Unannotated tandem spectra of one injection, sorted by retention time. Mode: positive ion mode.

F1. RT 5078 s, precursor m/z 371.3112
vs, 60-100%: m/z 259.1069
s, 25-60%: m/z 241.0839 355.0701
m, 5-25%: m/z 129.0053 146.9682 311.0389 353.2509 354.1945
w, 0-5%: m/z 329.1102 362.1936

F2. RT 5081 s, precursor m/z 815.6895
vs, 60-100%: m/z 184.0622
s, 25-60%: m/z 573.5791 757.5317 797.5399 798.5746
m, 5-25%: m/z 559.4749 653.4048 756.4102 771.2219 772.5328

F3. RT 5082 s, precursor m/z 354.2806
vs, 60-100%: m/z 103.0234 175.0585 337.1808
s, 25-60%: m/z 336.2050
m, 5-25%: m/z 266.9965 294.1017 295.0901 296.2552 308.1270
w, 0-5%: m/z 312.9088

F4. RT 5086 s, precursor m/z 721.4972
vs, 60-100%: m/z 184.0229 703.5358
s, 25-60%: m/z 661.3665 704.6068
m, 5-25%: m/z 570.3289 595.4144 636.3605 663.3171 675.4159 677.0701

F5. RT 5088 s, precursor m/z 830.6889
vs, 60-100%: m/z 183.9726
m, 5-25%: m/z 812.5319 813.6318
w, 0-5%: m/z 185.0247 574.6450 589.8148 592.5933 770.3793 771.5015 800.6244

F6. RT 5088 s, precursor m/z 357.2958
vs, 60-100%: m/z 115.0374
s, 25-60%: m/z 287.0029
m, 5-25%: m/z 109.0995 116.9662 205.9627 224.9746 272.9105 290.9231 314.9180 357.2931

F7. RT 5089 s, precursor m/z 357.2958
vs, 60-100%: m/z 245.0901
s, 25-60%: m/z 114.9893 339.2905
m, 5-25%: m/z 113.0830 133.0715 227.2227 297.1909 299.2621 315.2341 340.3031

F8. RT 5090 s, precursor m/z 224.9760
vs, 60-100%: m/z 207.2076
m, 5-25%: m/z 138.0925 164.1602 165.0497 168.2059 179.1198 182.1149 183.0889 189.2081 208.0530

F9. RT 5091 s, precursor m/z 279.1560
vs, 60-100%: m/z 149.0214 219.0362
s, 25-60%: m/z 218.9052 222.9736 261.2172
m, 5-25%: m/z 109.0999 121.0999 205.9721 207.9700 261.1615

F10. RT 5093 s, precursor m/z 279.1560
vs, 60-100%: m/z 261.2088
s, 25-60%: m/z 167.0457 205.1968 233.1743 237.0436 243.2534 251.0862
m, 5-25%: m/z 149.0845 209.0087 219.0378

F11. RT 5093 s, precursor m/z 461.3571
vs, 60-100%: m/z 222.9732
s, 25-60%: m/z 149.0212 179.0240 223.9745
m, 5-25%: m/z 109.0998 123.1151 137.9985 161.9975 224.9757 459.1825

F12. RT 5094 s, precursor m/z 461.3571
vs, 60-100%: m/z 403.2939 443.3571
s, 25-60%: m/z 289.2148 303.2585 401.3607 444.3264
m, 5-25%: m/z 155.1313 307.1786 402.2632 416.3523

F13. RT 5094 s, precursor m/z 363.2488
vs, 60-100%: m/z 242.9413 262.9908 266.9982 305.0370
s, 25-60%: m/z 149.0212 220.9443
m, 5-25%: m/z 222.9729 251.0437 302.9729 307.1054

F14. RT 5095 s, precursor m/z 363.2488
vs, 60-100%: m/z 247.0836
s, 25-60%: m/z 99.1101 303.0299 345.2244
m, 5-25%: m/z 149.0037 265.1705 304.0627 305.1016 321.3526 346.1481

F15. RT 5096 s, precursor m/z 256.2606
vs, 60-100%: m/z 238.1161
s, 25-60%: m/z 196.0264 214.0491 238.9875
m, 5-25%: m/z 156.1438 197.8477 200.1170 210.0639 220.1504 221.0200

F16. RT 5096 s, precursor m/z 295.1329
vs, 60-100%: m/z 137.9986 179.0242 224.9763
s, 25-60%: m/z 95.0844 109.0999 116.9663 123.0788 207.0959 222.9729 277.1947

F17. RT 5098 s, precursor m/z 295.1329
vs, 60-100%: m/z 277.2024
s, 25-60%: m/z 237.1216
m, 5-25%: m/z 179.1775 231.2162 235.0813 249.1337 251.1773 259.2688 267.2273 278.2334

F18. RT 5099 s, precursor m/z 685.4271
vs, 60-100%: m/z 430.0781
s, 25-60%: m/z 429.0706 625.2428 667.4484
m, 5-25%: m/z 342.0950 355.0883 356.0648 570.5507 627.2534 668.5608

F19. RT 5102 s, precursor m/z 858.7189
vs, 60-100%: m/z 183.9563
m, 5-25%: m/z 798.5851 799.5940 823.6990 840.1550 841.0167 841.6854
w, 0-5%: m/z 184.9437 510.3484 801.3572

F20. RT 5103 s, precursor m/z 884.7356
vs, 60-100%: m/z 184.0533
s, 25-60%: m/z 866.8217
m, 5-25%: m/z 701.8855 799.6875 824.4481 825.6290 826.6284 865.9438 867.8115 875.9298

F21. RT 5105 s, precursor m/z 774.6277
vs, 60-100%: m/z 183.9817
m, 5-25%: m/z 714.3831 731.5918 732.4601 756.5767 757.6294
w, 0-5%: m/z 472.3680 510.2849 662.6067 716.8131

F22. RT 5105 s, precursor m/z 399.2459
vs, 60-100%: m/z 199.0699
s, 25-60%: m/z 314.8965 315.8977
m, 5-25%: m/z 101.0947 111.0426 129.0527 143.0084 213.0513 299.1571 312.8802

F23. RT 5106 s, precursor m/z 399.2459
vs, 60-100%: m/z 299.0965
m, 5-25%: m/z 199.0191 255.0830 339.0850 381.2254
w, 0-5%: m/z 128.9492 267.1655 357.1548 363.2368 382.2416

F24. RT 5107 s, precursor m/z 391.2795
vs, 60-100%: m/z 148.9685 279.1051
m, 5-25%: m/z 113.0897 166.9841 260.9870 373.2035
w, 0-5%: m/z 331.2780 333.1617 374.2351

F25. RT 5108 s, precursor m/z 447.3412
vs, 60-100%: m/z 149.0214
w, 0-5%: m/z 107.1176 130.8956 205.9597 223.9758 265.9860 266.0012 278.2461 398.3344 400.3966

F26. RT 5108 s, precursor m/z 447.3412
vs, 60-100%: m/z 141.1134 289.1534
s, 25-60%: m/z 307.1917
m, 5-25%: m/z 387.2313 389.1582 405.2370 429.4471 430.2653
w, 0-5%: m/z 404.1687 411.4009

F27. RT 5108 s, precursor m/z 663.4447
vs, 60-100%: m/z 495.2589 551.3200
m, 5-25%: m/z 439.1967 607.3816
w, 0-5%: m/z 663.4483

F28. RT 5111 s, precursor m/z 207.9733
vs, 60-100%: m/z 190.1273
s, 25-60%: m/z 123.1040 166.9976
m, 5-25%: m/z 73.0973 137.0083 148.1362 150.1065 151.1173 166.1349 189.2307

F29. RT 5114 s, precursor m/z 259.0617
vs, 60-100%: m/z 241.2041
s, 25-60%: m/z 199.0933 217.0386 242.1387
m, 5-25%: m/z 175.0627 189.1393 201.2246 213.1335 215.0759 231.1615

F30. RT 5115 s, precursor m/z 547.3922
vs, 60-100%: m/z 305.1340
m, 5-25%: m/z 133.0842 193.0100 263.0154 292.2318 467.2123
w, 0-5%: m/z 121.0636 165.0889 224.9741 291.2302

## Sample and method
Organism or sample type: Homo sapiens
Mass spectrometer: LTQ Orbitrap Velos
Preparation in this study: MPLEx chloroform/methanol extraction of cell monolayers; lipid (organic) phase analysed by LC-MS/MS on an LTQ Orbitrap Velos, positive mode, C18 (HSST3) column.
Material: cultured lung cells, lipid extract
Method: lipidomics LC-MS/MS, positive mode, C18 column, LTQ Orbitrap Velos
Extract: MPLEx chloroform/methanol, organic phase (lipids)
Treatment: pandemic H1N1 influenza virus (Cal04)
Time: 48 h
Strain: Calu-3
Project: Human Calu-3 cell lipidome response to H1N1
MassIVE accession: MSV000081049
